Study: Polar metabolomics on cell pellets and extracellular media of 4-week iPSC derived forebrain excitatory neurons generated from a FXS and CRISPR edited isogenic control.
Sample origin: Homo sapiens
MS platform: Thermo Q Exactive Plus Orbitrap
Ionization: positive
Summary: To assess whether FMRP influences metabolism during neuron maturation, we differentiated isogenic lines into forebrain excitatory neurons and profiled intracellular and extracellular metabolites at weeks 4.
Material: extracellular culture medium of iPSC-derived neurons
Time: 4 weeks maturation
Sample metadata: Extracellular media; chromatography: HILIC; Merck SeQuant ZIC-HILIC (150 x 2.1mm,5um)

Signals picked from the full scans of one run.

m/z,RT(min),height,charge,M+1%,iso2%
239.932,13.90,5.1e4,-,-,-
217.191,13.90,4.8e4,-,-,-
137.065,13.90,4.6e4,-,-,-
83.050,13.90,4.5e4,-,-,-
183.113,13.90,4.5e4,-,-,-
185.128,13.90,4.3e4,-,-,-
181.108,13.90,4.0e4,-,-,-
200.201,13.90,3.8e4,-,-,-
93.045,13.90,3.7e4,-,-,-
147.169,13.93,1.4e5,-,-,-
137.107,13.93,6.8e4,-,-,-
208.170,13.93,6.5e4,-,-,-
182.093,13.93,6.4e4,-,-,-
251.160,13.93,5.9e4,-,-,-
200.128,13.93,5.8e4,-,-,-
286.310,13.93,5.4e4,-,-,-
142.098,13.93,5.2e4,-,-,-
235.180,13.93,5.1e4,-,-,-
121.076,13.93,4.8e4,-,-,-
135.117,13.93,4.2e4,-,-,-
185.184,13.93,4.1e4,-,-,-
195.088,13.93,3.8e4,-,-,-
128.090,13.93,3.4e4,-,-,-
88.096,13.95,7.1e4,-,-,-
150.103,13.95,5.1e4,-,-,-
290.269,13.95,4.6e4,-,-,-
209.165,13.95,4.6e4,-,-,-
193.108,13.95,4.6e4,-,-,-
228.123,13.95,4.1e4,-,-,-
184.920,13.95,3.9e4,-,-,-
111.044,13.97,5.9e4,-,-,-
75.058,13.97,5.7e4,-,-,-
237.196,13.97,5.3e4,-,-,-
185.165,13.97,4.9e4,-,-,-
228.171,13.97,3.6e4,-,-,-
358.233,13.97,3.6e4,-,-,-
167.118,14.00,5.5e4,-,-,-
150.055,14.00,4.9e4,-,-,-
212.165,14.00,4.7e4,-,-,-
148.116,14.00,4.3e4,-,-,-
